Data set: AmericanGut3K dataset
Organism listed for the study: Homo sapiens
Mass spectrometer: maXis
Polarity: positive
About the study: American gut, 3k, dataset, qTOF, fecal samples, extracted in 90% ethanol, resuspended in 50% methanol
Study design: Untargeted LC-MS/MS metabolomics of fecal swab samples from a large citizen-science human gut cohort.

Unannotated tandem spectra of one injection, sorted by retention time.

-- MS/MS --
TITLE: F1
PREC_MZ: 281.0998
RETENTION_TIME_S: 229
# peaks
- (81.0702,7.2)
- (145.1008,8.5)
- (156.0122,7.0)
- (195.0639,11.9)
- (226.1621,7.7)
- (238.0843,6.4)
- (260.9219,7.7)
- (278.0989,6.7)
- (279.0732,7.7)
- (281.1027,100.0)

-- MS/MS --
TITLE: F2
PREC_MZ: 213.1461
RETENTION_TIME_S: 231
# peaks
- (89.0414,12.0)
- (95.0880,7.5)
- (124.0013,10.1)
- (132.8826,10.1)
- (167.1372,7.8)
- (172.9542,12.7)
- (174.9883,7.8)
- (187.0235,10.4)
- (188.9261,9.1)
- (213.1486,100.0)

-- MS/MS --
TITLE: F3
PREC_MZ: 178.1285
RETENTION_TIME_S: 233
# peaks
- (91.0534,60.0)
- (93.0642,36.7)
- (119.0504,100.0)
- (165.0013,50.0)
- (169.0748,41.6)

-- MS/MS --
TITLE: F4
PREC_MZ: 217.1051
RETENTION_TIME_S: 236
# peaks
- (88.9481,6.4)
- (96.0886,8.4)
- (124.0829,8.1)
- (143.9250,6.1)
- (148.9349,7.8)
- (151.9355,7.0)
- (190.9508,9.9)
- (192.9666,10.8)
- (197.9785,8.7)
- (217.1041,100.0)

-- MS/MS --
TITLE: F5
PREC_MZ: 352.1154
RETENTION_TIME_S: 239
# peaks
- (190.0839,2.5)
- (207.1232,4.4)
- (227.1992,5.5)
- (289.0758,2.9)
- (290.0000,2.5)
- (320.8933,2.5)
- (329.9247,3.5)
- (334.1013,10.7)
- (335.1159,2.5)
- (352.1165,100.0)

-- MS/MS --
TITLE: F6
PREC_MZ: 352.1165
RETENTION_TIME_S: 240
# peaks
- (131.0672,4.0)
- (143.0770,4.2)
- (164.0832,3.3)
- (199.0607,3.4)
- (218.8626,3.1)
- (227.2020,3.1)
- (318.9955,3.6)
- (334.1065,11.2)
- (335.0969,3.3)
- (352.1139,100.0)

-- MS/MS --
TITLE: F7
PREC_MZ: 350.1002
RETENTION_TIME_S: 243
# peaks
- (131.0726,5.7)
- (243.9195,6.3)
- (266.9288,3.6)
- (271.0521,3.6)
- (283.1633,6.1)
- (333.2046,4.2)
- (345.2733,4.0)
- (350.1019,100.0)

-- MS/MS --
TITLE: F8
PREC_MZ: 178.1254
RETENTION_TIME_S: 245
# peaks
- (91.0512,6.5)
- (119.0477,12.7)
- (144.9794,5.8)
- (148.9948,7.6)
- (149.0149,13.4)
- (156.9709,5.4)
- (173.0656,4.7)
- (178.1214,100.0)

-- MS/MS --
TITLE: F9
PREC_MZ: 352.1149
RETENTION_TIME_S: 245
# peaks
- (84.0448,5.3)
- (162.0077,5.3)
- (219.1084,5.5)
- (256.1017,6.0)
- (267.1566,7.4)
- (284.0955,6.2)
- (295.9662,6.8)
- (334.1069,14.0)
- (350.0914,12.3)
- (352.1200,100.0)

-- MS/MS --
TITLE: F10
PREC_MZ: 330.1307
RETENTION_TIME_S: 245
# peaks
- (158.0941,8.3)
- (199.0889,8.3)
- (273.0932,8.1)
- (284.0911,100.0)
- (285.0919,20.7)
- (286.0965,10.3)
- (300.0872,11.2)
- (302.1031,26.5)
- (303.1046,10.3)
- (330.1327,19.8)

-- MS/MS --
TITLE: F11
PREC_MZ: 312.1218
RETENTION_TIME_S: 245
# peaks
- (156.0789,85.3)
- (208.0146,54.4)
- (212.0699,80.9)
- (238.0896,47.1)
- (240.1066,41.2)
- (245.0972,44.1)
- (283.9163,42.6)
- (284.0932,100.0)
- (285.0984,51.5)
- (310.1064,44.1)

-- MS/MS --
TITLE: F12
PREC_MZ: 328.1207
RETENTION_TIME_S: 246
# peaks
- (156.0847,13.3)
- (184.0731,25.6)
- (231.0726,10.8)
- (240.0619,13.0)
- (282.0768,100.0)
- (284.0892,38.0)
- (285.0844,14.2)
- (300.0923,57.3)
- (301.0865,11.1)
- (302.1013,9.5)

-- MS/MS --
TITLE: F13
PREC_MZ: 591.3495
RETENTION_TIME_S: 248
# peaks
- (179.0857,3.3)
- (191.0879,5.2)
- (192.1015,2.1)
- (205.1013,3.4)
- (218.1098,3.2)
- (233.1319,13.5)
- (278.1904,100.0)
- (279.1937,17.5)

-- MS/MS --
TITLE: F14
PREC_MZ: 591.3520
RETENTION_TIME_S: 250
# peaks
- (117.0718,3.6)
- (191.0861,6.2)
- (192.0950,3.2)
- (204.0899,3.0)
- (205.1020,3.4)
- (218.1094,3.2)
- (233.1342,10.3)
- (278.1900,100.0)
- (279.1924,19.8)
- (280.1966,3.0)

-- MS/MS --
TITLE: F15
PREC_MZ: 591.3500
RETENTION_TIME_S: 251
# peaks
- (117.0682,3.3)
- (191.0846,3.5)
- (218.1093,2.6)
- (233.1325,11.8)
- (234.1348,2.5)
- (278.1903,100.0)
- (279.1934,21.1)

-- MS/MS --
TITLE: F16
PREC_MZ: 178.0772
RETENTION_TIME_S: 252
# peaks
- (89.0594,5.3)
- (119.0498,4.5)
- (119.9144,6.2)
- (132.1064,8.4)
- (152.0599,4.5)
- (159.0796,4.3)
- (172.9532,5.0)
- (172.9897,7.2)
- (178.0778,100.0)

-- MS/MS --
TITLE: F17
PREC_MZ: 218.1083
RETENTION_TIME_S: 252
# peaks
- (165.0699,16.0)
- (167.0228,19.2)
- (172.9534,20.8)
- (190.9621,20.8)
- (198.9437,17.6)
- (202.0790,60.0)
- (203.0893,66.4)
- (204.0857,15.2)
- (208.1389,18.4)
- (218.1089,100.0)

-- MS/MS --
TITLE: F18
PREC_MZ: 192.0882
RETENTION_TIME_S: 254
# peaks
- (115.0754,40.9)
- (131.1062,34.1)
- (133.0685,29.6)
- (165.0690,18.2)
- (167.9522,29.6)
- (169.9441,19.3)
- (189.0733,79.6)
- (192.0895,100.0)

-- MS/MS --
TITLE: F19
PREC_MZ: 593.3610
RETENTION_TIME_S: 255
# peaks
- (156.0881,2.4)
- (179.0864,3.8)
- (191.0853,5.6)
- (205.0995,4.4)
- (233.1319,13.5)
- (234.1341,3.7)
- (278.1907,100.0)
- (279.1937,19.9)
- (280.1970,5.4)
- (591.0875,2.7)

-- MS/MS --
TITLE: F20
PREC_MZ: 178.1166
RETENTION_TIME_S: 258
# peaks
- (97.0614,26.6)
- (119.0487,100.0)
- (142.9915,50.6)
- (152.0629,31.6)
- (158.9559,20.3)

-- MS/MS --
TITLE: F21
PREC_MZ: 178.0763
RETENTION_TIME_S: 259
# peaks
- (91.0539,5.8)
- (119.0444,7.3)
- (137.9603,3.5)
- (140.9971,4.9)
- (153.9323,3.8)
- (155.9721,4.0)
- (156.9983,7.5)
- (158.9493,4.7)
- (172.9512,4.9)
- (178.0780,100.0)

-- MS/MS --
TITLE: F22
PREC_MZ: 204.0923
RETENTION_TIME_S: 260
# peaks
- (161.1358,8.7)
- (162.9694,10.3)
- (178.0753,8.3)
- (181.0492,10.0)
- (189.0668,7.3)
- (191.0896,8.0)
- (198.0009,7.3)
- (200.0666,9.0)
- (202.0754,41.3)
- (204.0945,100.0)

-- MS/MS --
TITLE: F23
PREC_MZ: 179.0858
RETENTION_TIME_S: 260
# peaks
- (95.9765,7.0)
- (120.0492,10.3)
- (171.9654,9.7)
- (177.0656,12.1)
- (177.0966,7.6)
- (179.0832,100.0)

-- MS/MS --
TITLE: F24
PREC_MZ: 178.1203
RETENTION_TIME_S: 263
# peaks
- (74.9306,9.5)
- (119.0464,23.7)
- (172.9905,6.4)
- (178.1228,100.0)

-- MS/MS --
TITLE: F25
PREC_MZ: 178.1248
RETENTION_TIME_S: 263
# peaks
- (119.0527,4.4)
- (135.9210,3.9)
- (146.9693,10.9)
- (174.0703,3.7)
- (178.1219,100.0)

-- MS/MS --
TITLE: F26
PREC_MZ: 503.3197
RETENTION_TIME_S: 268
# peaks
- (125.0954,10.3)
- (203.1851,12.7)
- (255.1901,13.4)
- (261.0107,11.0)
- (271.1235,13.7)
- (405.0194,11.0)
- (408.1230,9.2)
- (415.0154,11.0)
- (427.9326,9.9)
- (503.3152,100.0)

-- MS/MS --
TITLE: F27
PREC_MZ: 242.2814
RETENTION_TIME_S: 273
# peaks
- (85.1010,8.6)
- (89.0610,9.6)
- (125.0513,7.2)
- (156.9908,11.0)
- (167.1415,5.8)
- (169.0071,12.4)
- (205.9512,11.3)
- (219.0513,11.3)
- (223.1681,7.9)
- (242.2816,100.0)

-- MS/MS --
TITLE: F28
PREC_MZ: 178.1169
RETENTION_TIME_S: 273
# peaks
- (91.0533,45.2)
- (119.0455,100.0)
- (172.9373,57.5)

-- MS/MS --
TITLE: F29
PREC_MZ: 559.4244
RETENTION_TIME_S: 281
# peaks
- (117.0920,58.0)
- (133.9688,28.0)
- (175.1321,100.0)
- (256.1584,37.0)
- (280.2002,36.0)
- (389.2592,32.0)
- (495.0193,37.0)
- (539.5674,30.0)
- (541.3850,73.0)
- (557.4803,39.0)

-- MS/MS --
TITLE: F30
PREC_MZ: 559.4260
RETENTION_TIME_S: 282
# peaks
- (117.0944,100.0)
- (175.1355,55.6)
- (183.1504,32.9)
- (211.1129,34.1)
- (233.1772,46.6)
- (397.8209,35.2)
- (453.9750,35.2)
- (465.3590,47.7)
- (518.2324,29.5)
- (541.3950,81.8)

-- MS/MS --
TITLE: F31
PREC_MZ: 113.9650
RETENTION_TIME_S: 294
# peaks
- (90.9471,53.0)
- (100.9409,14.3)
- (108.9589,10.7)
- (113.9644,100.0)

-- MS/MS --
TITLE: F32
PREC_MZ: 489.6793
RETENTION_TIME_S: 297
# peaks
- (184.1122,8.3)
- (268.0970,47.5)
- (269.0999,7.6)
- (298.0757,9.0)
- (316.0865,15.3)
- (328.1026,18.2)
- (333.1143,17.5)
- (334.0966,15.7)
- (342.1184,53.2)
- (489.6792,100.0)

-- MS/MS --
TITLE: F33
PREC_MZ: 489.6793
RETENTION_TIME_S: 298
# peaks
- (268.0969,44.5)
- (269.1006,8.5)
- (298.0749,8.7)
- (314.0874,8.3)
- (316.0860,14.7)
- (328.1031,21.4)
- (333.1137,16.8)
- (334.0971,16.5)
- (342.1184,53.3)
- (489.6791,100.0)

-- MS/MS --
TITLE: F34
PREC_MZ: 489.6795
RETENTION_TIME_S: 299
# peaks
- (184.1126,6.8)
- (268.0971,40.0)
- (269.0998,8.1)
- (298.0738,7.5)
- (316.0858,14.8)
- (328.1034,20.0)
- (333.1144,14.9)
- (334.0972,14.8)
- (342.1184,49.6)
- (489.6799,100.0)

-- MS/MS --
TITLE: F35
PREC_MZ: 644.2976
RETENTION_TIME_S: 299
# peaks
- (268.0970,100.0)
- (269.1004,18.4)
- (314.1388,51.4)
- (315.1423,9.8)
- (328.1024,6.3)
- (333.1136,7.7)
- (336.1212,92.3)
- (342.1179,22.6)
- (489.6796,44.7)
- (490.1815,21.8)

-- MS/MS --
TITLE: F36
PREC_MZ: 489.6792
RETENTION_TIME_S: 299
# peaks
- (212.1074,5.7)
- (268.0969,31.1)
- (269.1006,5.6)
- (298.0758,5.8)
- (316.0867,11.5)
- (328.1028,14.0)
- (333.1136,15.1)
- (334.0976,10.6)
- (342.1188,39.6)
- (489.6795,100.0)

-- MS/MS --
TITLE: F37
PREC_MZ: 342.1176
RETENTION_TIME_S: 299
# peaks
- (184.1117,21.0)
- (212.1086,20.0)
- (268.0977,100.0)
- (269.1003,16.5)
- (286.1099,7.0)
- (314.0872,5.5)
- (332.0575,6.2)
- (334.0960,14.3)
- (340.1012,5.4)
- (342.1142,25.5)

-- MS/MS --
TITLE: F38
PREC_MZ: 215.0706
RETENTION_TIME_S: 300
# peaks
- (131.9744,29.5)
- (147.0435,14.1)
- (166.9523,14.1)
- (184.1116,88.1)
- (194.0952,14.1)
- (198.8035,19.8)
- (200.0349,25.6)
- (204.0597,36.6)
- (212.1067,39.6)
- (215.0714,100.0)

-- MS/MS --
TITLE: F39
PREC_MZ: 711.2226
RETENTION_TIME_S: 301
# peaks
- (280.0659,11.5)
- (298.0734,10.6)
- (316.0884,21.4)
- (334.0975,29.3)
- (336.1206,53.5)
- (388.0705,20.2)
- (398.0933,75.0)
- (416.1009,100.0)
- (417.1107,13.6)
- (711.2195,67.3)

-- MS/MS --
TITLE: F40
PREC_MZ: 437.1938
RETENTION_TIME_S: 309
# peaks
- (94.0745,7.2)
- (119.0884,8.8)
- (158.9632,7.0)
- (229.1036,8.5)
- (242.8590,8.0)
- (276.8889,7.5)
- (378.3149,10.3)
- (408.4885,10.1)
- (423.3326,8.3)
- (437.1971,100.0)

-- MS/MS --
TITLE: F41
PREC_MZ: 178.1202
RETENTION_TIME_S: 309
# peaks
- (91.0537,8.2)
- (118.9227,8.0)
- (119.0507,27.9)
- (120.0493,6.6)
- (121.0251,5.3)
- (125.9655,5.0)
- (133.9612,9.0)
- (178.1222,100.0)

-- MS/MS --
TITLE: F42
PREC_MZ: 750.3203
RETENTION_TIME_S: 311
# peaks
- (237.0739,8.5)
- (336.1185,100.0)
- (337.1149,18.8)
- (338.1273,8.8)
- (437.1974,64.8)
- (521.1625,12.6)
- (680.6786,9.1)
- (703.6131,8.5)
- (714.1613,8.2)
- (731.1506,10.3)

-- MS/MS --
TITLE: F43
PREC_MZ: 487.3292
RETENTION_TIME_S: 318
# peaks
- (82.9448,6.9)
- (194.9414,10.0)
- (364.3441,9.7)
- (377.2330,7.2)
- (437.1866,6.9)
- (443.1384,12.0)
- (445.2989,9.5)
- (472.1744,12.6)
- (482.9186,8.6)
- (487.3230,100.0)

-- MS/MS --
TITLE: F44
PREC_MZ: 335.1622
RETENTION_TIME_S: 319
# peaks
- (133.0878,100.0)
- (185.1854,73.8)
- (188.9268,59.5)
- (201.1236,66.7)
- (227.1989,66.7)
- (231.0181,54.8)
- (254.0770,81.0)
- (291.0294,47.6)
- (331.0408,71.4)
- (333.1953,54.8)

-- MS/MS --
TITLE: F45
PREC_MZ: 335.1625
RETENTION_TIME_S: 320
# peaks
- (195.1731,20.8)
- (201.0292,15.4)
- (293.8962,17.7)
- (303.7056,20.8)
- (316.1202,23.1)
- (319.2892,23.1)
- (324.8962,21.5)
- (333.1610,20.8)
- (333.2014,25.4)
- (335.1653,100.0)

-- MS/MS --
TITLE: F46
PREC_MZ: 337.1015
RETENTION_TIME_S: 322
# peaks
- (125.0192,6.0)
- (161.0694,6.0)
- (165.0086,7.8)
- (233.9868,5.7)
- (236.0491,8.9)
- (280.0386,9.4)
- (308.0945,6.8)
- (325.9854,7.3)
- (335.2173,10.9)
- (337.1055,100.0)

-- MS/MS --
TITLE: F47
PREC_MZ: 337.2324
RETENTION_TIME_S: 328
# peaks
- (135.0085,39.5)
- (157.0280,15.6)
- (262.8592,10.2)
- (277.9749,10.2)
- (293.9724,21.0)
- (294.0983,18.6)
- (294.7310,17.4)
- (335.1600,43.7)
- (335.2171,32.3)
- (337.2310,100.0)

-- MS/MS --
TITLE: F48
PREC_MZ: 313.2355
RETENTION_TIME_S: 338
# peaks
- (149.0594,5.6)
- (184.1106,4.7)
- (203.1128,6.6)
- (212.1107,6.0)
- (220.1836,6.4)
- (254.9496,5.8)
- (255.8605,4.7)
- (268.0931,15.7)
- (295.2707,4.7)
- (313.2340,100.0)

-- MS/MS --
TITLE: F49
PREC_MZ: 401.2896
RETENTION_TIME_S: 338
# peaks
- (115.9574,7.3)
- (182.9561,7.9)
- (301.2036,7.3)
- (305.9101,8.5)
- (331.8367,9.0)
- (370.0291,7.1)
- (379.8237,7.3)
- (379.9361,7.3)
- (383.0869,7.6)
- (401.2870,100.0)

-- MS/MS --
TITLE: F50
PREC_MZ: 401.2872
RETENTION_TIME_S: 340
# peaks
- (220.8824,8.3)
- (242.2497,9.2)
- (264.2672,12.6)
- (359.2457,7.4)
- (369.0644,8.3)
- (370.0057,12.0)
- (371.8437,7.1)
- (376.9971,7.7)
- (399.2535,7.7)
- (401.2915,100.0)

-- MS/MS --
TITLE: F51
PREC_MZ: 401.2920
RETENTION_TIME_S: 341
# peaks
- (109.0996,6.2)
- (123.1146,9.4)
- (135.1183,6.8)
- (155.1764,8.0)
- (267.1949,7.7)
- (299.1851,6.8)
- (316.1829,7.7)
- (399.2642,15.9)
- (399.3513,10.6)
- (401.2911,100.0)

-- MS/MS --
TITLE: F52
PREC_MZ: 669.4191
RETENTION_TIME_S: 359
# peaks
- (123.0825,7.3)
- (151.0747,6.4)
- (322.9735,6.4)
- (366.8466,9.3)
- (397.1982,8.1)
- (435.2307,9.3)
- (441.2569,6.7)
- (558.0134,6.1)
- (622.0263,8.1)
- (669.4198,100.0)

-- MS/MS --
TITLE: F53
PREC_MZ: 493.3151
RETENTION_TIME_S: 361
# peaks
- (99.0857,16.8)
- (109.1035,6.2)
- (157.1160,6.7)
- (163.1570,6.7)
- (288.8131,6.9)
- (301.1048,6.4)
- (332.9279,9.2)
- (334.9496,6.4)
- (491.4955,7.4)
- (493.3094,100.0)

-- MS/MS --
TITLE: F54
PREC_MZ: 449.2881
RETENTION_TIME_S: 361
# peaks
- (187.0768,7.0)
- (233.0749,5.3)
- (286.1906,7.6)
- (314.9142,5.3)
- (331.8088,8.5)
- (367.1488,5.3)
- (430.4388,5.0)
- (446.7992,9.1)
- (447.2843,5.0)
- (449.2908,100.0)

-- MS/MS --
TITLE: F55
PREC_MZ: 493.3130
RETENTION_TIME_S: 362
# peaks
- (111.1164,11.7)
- (140.0711,8.3)
- (149.1301,8.1)
- (335.1359,6.9)
- (414.3155,5.8)
- (428.9847,5.8)
- (457.8455,7.5)
- (458.3756,8.1)
- (491.3388,6.4)
- (493.3112,100.0)

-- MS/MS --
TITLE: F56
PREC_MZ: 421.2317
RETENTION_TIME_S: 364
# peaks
- (175.1258,6.0)
- (200.9236,8.7)
- (217.0784,7.8)
- (221.0491,6.3)
- (222.0636,7.8)
- (259.0665,5.7)
- (307.1361,8.4)
- (321.1441,15.0)
- (401.1077,6.3)
- (421.2284,100.0)

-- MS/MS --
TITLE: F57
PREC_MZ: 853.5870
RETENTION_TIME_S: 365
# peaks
- (296.9743,6.9)
- (328.8297,7.2)
- (413.7873,7.2)
- (570.6818,6.9)
- (591.6594,6.9)
- (773.0089,9.0)
- (835.0462,7.5)
- (849.5950,8.0)
- (850.2974,6.4)
- (853.5944,100.0)

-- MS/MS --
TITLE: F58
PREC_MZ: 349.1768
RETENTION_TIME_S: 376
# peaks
- (133.0850,6.4)
- (146.9627,5.5)
- (151.9315,9.8)
- (195.1413,8.0)
- (199.1418,5.8)
- (305.9106,6.7)
- (318.8324,9.2)
- (325.8046,6.1)
- (347.1894,9.8)
- (349.1813,100.0)

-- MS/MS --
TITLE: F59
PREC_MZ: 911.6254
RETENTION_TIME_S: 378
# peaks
- (286.8531,5.2)
- (342.8221,6.3)
- (347.2154,6.5)
- (420.9376,5.2)
- (507.8825,5.4)
- (691.0034,5.7)
- (719.7855,6.1)
- (844.9718,5.9)
- (908.6780,10.0)
- (911.6340,100.0)

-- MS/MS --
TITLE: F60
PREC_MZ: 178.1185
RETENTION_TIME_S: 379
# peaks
- (91.0481,6.5)
- (119.0470,18.0)
- (149.0862,9.2)
- (178.1215,100.0)

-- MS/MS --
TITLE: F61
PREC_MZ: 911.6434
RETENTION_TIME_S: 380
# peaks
- (205.0253,9.8)
- (283.1665,9.5)
- (293.1987,9.8)
- (339.2797,9.2)
- (345.2308,8.3)
- (386.2812,10.8)
- (600.3383,8.9)
- (657.4100,8.6)
- (849.0199,9.2)
- (911.6312,100.0)

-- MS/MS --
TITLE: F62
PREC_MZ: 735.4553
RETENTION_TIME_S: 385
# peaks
- (87.0433,16.5)
- (164.9331,7.0)
- (263.1532,7.0)
- (405.1850,7.3)
- (554.5957,11.0)
- (689.4278,7.6)
- (694.9959,10.1)
- (717.4721,6.4)
- (733.4877,11.3)
- (735.4498,100.0)

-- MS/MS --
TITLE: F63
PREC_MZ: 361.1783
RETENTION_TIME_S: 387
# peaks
- (156.0399,3.6)
- (163.0740,5.6)
- (176.9607,3.8)
- (210.9739,6.4)
- (211.9378,5.6)
- (238.2187,6.0)
- (251.2459,5.6)
- (327.2514,5.2)
- (359.0841,4.6)
- (361.1781,100.0)

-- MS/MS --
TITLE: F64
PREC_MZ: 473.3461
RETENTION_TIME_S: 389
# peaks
- (122.9797,8.9)
- (212.9487,13.4)
- (221.0382,8.6)
- (229.1210,8.9)
- (251.0451,12.7)
- (312.7774,9.2)
- (373.7797,10.3)
- (417.0025,9.6)
- (419.2082,11.0)
- (473.3405,100.0)

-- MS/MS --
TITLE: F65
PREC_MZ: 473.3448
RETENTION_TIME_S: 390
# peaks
- (123.1227,11.0)
- (135.1237,11.0)
- (175.1318,23.0)
- (266.8603,10.4)
- (286.1925,10.7)
- (305.1687,12.0)
- (355.6995,10.7)
- (363.1759,11.0)
- (412.1967,10.4)
- (473.3432,100.0)

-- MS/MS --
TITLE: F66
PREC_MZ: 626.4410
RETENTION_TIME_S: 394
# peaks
- (99.0869,7.8)
- (169.9754,9.0)
- (246.9210,8.7)
- (267.9439,9.4)
- (268.9442,10.5)
- (539.9991,8.1)
- (541.0054,15.7)
- (623.0331,100.0)
- (624.0344,35.4)
- (626.4415,14.4)

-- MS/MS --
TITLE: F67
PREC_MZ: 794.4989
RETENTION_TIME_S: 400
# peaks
- (115.0786,13.9)
- (285.1668,13.0)
- (304.1750,13.9)
- (414.1708,15.1)
- (521.3700,19.7)
- (530.2085,12.2)
- (702.5156,12.2)
- (747.4888,66.8)
- (748.5038,12.6)
- (794.5002,100.0)

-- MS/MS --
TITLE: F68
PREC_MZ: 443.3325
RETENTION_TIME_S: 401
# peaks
- (107.9670,6.2)
- (118.0498,8.9)
- (142.9344,6.5)
- (171.0600,5.9)
- (215.8833,9.7)
- (291.2172,7.7)
- (418.0074,5.6)
- (428.3537,7.4)
- (440.2004,5.9)
- (443.3310,100.0)

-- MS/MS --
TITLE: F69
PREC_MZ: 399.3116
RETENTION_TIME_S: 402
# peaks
- (115.9604,5.9)
- (137.0978,9.8)
- (168.1308,6.4)
- (177.8806,8.0)
- (203.1823,8.5)
- (244.0171,6.7)
- (301.8705,7.5)
- (383.2175,6.4)
- (397.3148,12.1)
- (399.3071,100.0)

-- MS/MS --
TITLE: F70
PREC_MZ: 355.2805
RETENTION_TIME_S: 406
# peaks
- (82.0772,4.0)
- (83.0863,4.1)
- (86.0269,5.3)
- (266.2570,4.5)
- (275.2369,5.4)
- (313.2917,8.7)
- (331.3031,26.5)
- (332.3115,6.7)
- (344.0109,4.1)
- (355.2840,100.0)

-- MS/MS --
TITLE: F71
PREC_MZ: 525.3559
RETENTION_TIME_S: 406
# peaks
- (89.0583,12.4)
- (117.0906,24.7)
- (123.0788,11.3)
- (139.0789,15.5)
- (177.1095,13.4)
- (327.2567,9.6)
- (509.4102,10.7)
- (522.6011,12.7)
- (522.6800,10.7)
- (525.3497,100.0)

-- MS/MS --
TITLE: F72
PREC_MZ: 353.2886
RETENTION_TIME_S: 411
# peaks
- (77.0028,18.7)
- (107.0526,18.7)
- (113.0764,25.8)
- (117.0752,49.7)
- (131.0900,18.7)
- (151.0989,20.6)
- (187.8609,18.7)
- (191.1404,17.4)
- (325.8395,17.4)
- (331.3029,100.0)

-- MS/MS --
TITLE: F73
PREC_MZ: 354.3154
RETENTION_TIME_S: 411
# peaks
- (75.0240,30.8)
- (93.0331,38.5)
- (95.0171,34.6)
- (111.1170,25.6)
- (117.0662,30.8)
- (129.0717,25.6)
- (295.2809,28.2)
- (331.2890,100.0)
- (335.2495,29.5)
- (354.3139,35.9)

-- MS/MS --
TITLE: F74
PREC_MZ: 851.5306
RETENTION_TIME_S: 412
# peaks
- (133.9635,8.7)
- (145.0854,5.4)
- (176.1362,5.6)
- (373.2527,5.6)
- (613.3647,7.3)
- (805.5074,8.9)
- (847.5898,9.3)
- (848.5520,6.2)
- (849.6061,8.3)
- (851.5342,100.0)

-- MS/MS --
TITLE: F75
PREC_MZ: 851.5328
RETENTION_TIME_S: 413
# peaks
- (87.0441,5.2)
- (199.1109,5.3)
- (300.2560,5.3)
- (402.7977,6.1)
- (421.8415,6.3)
- (448.2228,6.5)
- (805.5262,8.6)
- (838.1012,6.1)
- (848.5829,9.2)
- (851.5330,100.0)

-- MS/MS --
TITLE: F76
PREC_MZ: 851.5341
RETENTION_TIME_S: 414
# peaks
- (87.0427,10.4)
- (226.0450,4.8)
- (300.2700,8.0)
- (805.5357,6.4)
- (806.5222,5.7)
- (847.5812,9.9)
- (847.9008,5.7)
- (848.5767,8.8)
- (849.6045,5.9)
- (851.5388,100.0)

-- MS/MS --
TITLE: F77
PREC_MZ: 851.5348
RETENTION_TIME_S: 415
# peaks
- (87.0430,16.3)
- (132.9605,7.8)
- (277.9276,6.2)
- (298.2078,6.2)
- (387.2916,7.8)
- (455.1872,6.2)
- (807.5768,6.2)
- (847.5716,14.5)
- (849.4976,6.5)
- (851.5363,100.0)

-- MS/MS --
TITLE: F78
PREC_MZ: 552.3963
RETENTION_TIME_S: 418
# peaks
- (173.1251,78.4)
- (175.1342,45.1)
- (186.1182,58.8)
- (198.9069,45.1)
- (373.0189,74.5)
- (438.1914,45.1)
- (543.3450,66.7)
- (543.3854,100.0)
- (549.0510,51.0)
- (549.8289,51.0)

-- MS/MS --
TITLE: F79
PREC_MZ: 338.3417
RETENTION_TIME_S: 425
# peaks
- (83.0773,8.4)
- (135.1150,15.1)
- (163.1464,11.1)
- (303.2466,11.1)
- (303.3141,9.4)
- (321.2857,15.1)
- (321.3145,27.5)
- (336.1195,22.5)
- (336.2654,10.7)
- (338.3382,100.0)

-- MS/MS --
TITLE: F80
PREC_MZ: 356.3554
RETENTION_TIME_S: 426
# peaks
- (75.0260,11.9)
- (97.1006,8.6)
- (127.0965,6.6)
- (135.1190,6.1)
- (321.3126,19.6)
- (331.3022,19.3)
- (332.3013,6.3)
- (338.3422,100.0)
- (339.3405,32.4)
- (354.3292,9.9)

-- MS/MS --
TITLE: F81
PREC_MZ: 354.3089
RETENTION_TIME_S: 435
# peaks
- (75.0237,15.5)
- (77.0044,9.9)
- (117.0730,20.8)
- (126.1406,12.9)
- (245.2311,9.4)
- (301.2705,9.6)
- (331.3055,100.0)
- (332.3047,27.5)
- (349.3126,9.6)
- (351.2917,9.6)

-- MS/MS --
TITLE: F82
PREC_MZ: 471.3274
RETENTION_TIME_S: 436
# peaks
- (141.8999,9.6)
- (159.0827,7.4)
- (184.8932,8.1)
- (210.9577,7.6)
- (212.9532,5.1)
- (213.1156,5.6)
- (284.8086,5.4)
- (310.1435,6.9)
- (468.5376,6.9)
- (471.3293,100.0)

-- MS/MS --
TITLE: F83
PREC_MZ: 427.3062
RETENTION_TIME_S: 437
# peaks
- (200.0571,4.0)
- (259.9132,11.2)
- (263.7937,3.5)
- (316.1249,3.2)
- (336.3686,3.9)
- (380.3213,4.3)
- (409.3105,3.9)
- (425.2751,3.5)
- (425.3260,2.8)
- (427.3043,100.0)

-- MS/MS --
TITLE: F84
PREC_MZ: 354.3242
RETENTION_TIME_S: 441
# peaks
- (75.0292,9.1)
- (77.0059,34.1)
- (95.0141,29.1)
- (99.0591,8.2)
- (107.0509,8.2)
- (196.0594,9.1)
- (313.2834,21.2)
- (314.2985,13.5)
- (331.3036,100.0)
- (332.3005,32.2)

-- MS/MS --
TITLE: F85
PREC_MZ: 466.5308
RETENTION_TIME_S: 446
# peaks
- (115.0750,9.5)
- (133.0842,5.7)
- (224.0524,7.4)
- (239.1445,12.3)
- (249.1567,6.4)
- (264.8587,5.3)
- (423.3308,7.8)
- (432.2953,5.9)
- (464.4062,6.8)
- (466.5353,100.0)

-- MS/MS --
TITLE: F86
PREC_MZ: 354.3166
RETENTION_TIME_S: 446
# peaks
- (77.0033,8.3)
- (113.9594,8.6)
- (131.0922,13.1)
- (135.0839,10.4)
- (313.2899,9.5)
- (330.8268,10.4)
- (331.3041,100.0)
- (332.3084,21.7)
- (349.3148,9.2)
- (354.3139,28.4)

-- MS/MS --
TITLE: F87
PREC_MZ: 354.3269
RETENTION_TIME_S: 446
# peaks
- (75.0256,32.9)
- (76.9912,7.1)
- (90.0447,8.2)
- (99.0627,13.3)
- (131.0889,7.3)
- (313.2968,11.4)
- (325.8121,8.8)
- (331.3002,100.0)
- (332.3058,10.2)
- (349.3093,12.9)

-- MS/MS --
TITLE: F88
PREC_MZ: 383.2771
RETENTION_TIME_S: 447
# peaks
- (117.0904,6.0)
- (381.3278,15.0)
- (383.2745,100.0)

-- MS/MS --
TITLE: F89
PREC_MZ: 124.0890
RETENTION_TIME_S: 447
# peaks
- (123.0475,13.9)
- (123.1044,5.2)
- (123.1168,6.8)
- (123.9603,4.6)
- (124.0373,13.4)
- (124.0861,100.0)

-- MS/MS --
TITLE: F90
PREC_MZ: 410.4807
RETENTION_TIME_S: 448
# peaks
- (135.1141,86.9)
- (190.1578,82.6)
- (244.2160,82.6)
- (253.2068,86.9)
- (284.7859,86.9)
- (314.0079,91.3)
- (349.2322,100.0)
- (352.2050,86.9)
- (391.3512,82.6)
- (408.2857,82.6)

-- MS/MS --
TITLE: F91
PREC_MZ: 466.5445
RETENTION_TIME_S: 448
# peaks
- (89.0578,100.0)
- (149.1257,40.7)
- (162.9031,78.0)
- (163.1227,52.6)
- (214.2525,54.3)
- (239.1479,61.0)
- (242.2835,45.8)
- (282.9017,42.4)
- (284.8276,57.6)
- (452.3065,49.2)

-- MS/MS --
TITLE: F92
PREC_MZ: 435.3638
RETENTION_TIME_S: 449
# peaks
- (85.1000,4.0)
- (98.9838,100.0)
- (99.0089,3.8)
- (116.9950,14.2)
- (138.9947,5.1)
- (180.9818,4.1)
- (187.0410,4.4)
- (267.0799,4.4)
- (267.1718,8.7)
- (305.2379,4.0)

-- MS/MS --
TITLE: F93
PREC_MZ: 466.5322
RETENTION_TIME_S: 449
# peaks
- (150.1353,4.1)
- (191.1555,4.8)
- (239.1533,7.3)
- (240.2287,4.4)
- (242.2798,3.7)
- (253.1196,4.1)
- (283.2614,4.9)
- (390.3135,5.3)
- (421.3538,4.1)
- (466.5328,100.0)

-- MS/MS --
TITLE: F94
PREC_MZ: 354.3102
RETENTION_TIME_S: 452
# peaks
- (147.0835,17.2)
- (149.0993,27.9)
- (242.0550,11.6)
- (295.2888,11.6)
- (313.2920,62.7)
- (314.9318,11.9)
- (331.3052,100.0)
- (332.3049,57.7)
- (333.3064,12.5)
- (349.3156,25.7)

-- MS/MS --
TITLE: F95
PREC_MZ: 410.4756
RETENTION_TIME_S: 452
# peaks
- (137.0562,6.2)
- (151.1132,6.7)
- (214.1852,9.6)
- (225.1711,9.9)
- (243.0437,7.5)
- (330.0856,10.7)
- (367.9955,5.9)
- (394.3621,8.0)
- (408.0399,5.9)
- (410.4743,100.0)

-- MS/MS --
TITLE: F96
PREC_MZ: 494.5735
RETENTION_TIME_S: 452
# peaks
- (89.0615,8.4)
- (98.9826,10.2)
- (116.9933,5.5)
- (219.1769,6.0)
- (269.2486,5.2)
- (283.2602,9.9)
- (435.3196,5.5)
- (436.8456,7.3)
- (457.3604,9.4)
- (494.5685,100.0)

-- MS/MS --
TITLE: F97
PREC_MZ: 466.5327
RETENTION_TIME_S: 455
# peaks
- (202.0420,4.6)
- (206.1633,3.9)
- (213.1597,3.5)
- (239.1487,10.3)
- (270.3178,5.3)
- (349.8578,6.3)
- (407.2653,7.0)
- (450.3732,4.6)
- (455.1849,4.1)
- (466.5324,100.0)

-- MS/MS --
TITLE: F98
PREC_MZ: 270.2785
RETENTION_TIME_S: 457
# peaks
- (83.0823,2.6)
- (85.1006,3.7)
- (95.0818,2.4)
- (127.1444,4.1)
- (142.1220,1.2)
- (268.2617,2.9)
- (270.2806,100.0)

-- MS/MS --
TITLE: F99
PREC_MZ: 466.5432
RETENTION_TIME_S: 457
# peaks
- (140.9562,2.7)
- (162.9033,2.9)
- (173.0391,2.8)
- (242.2815,5.8)
- (243.2933,3.1)
- (300.0575,2.8)
- (337.3265,3.3)
- (447.1989,3.3)
- (449.3903,5.4)
- (466.5367,100.0)

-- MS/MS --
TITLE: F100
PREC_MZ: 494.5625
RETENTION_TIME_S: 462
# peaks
- (98.9838,10.8)
- (99.1172,6.4)
- (133.0898,7.8)
- (157.1165,8.0)
- (159.0443,6.6)
- (205.1209,6.6)
- (213.1047,5.6)
- (256.2987,5.9)
- (271.3312,7.1)
- (494.5664,100.0)
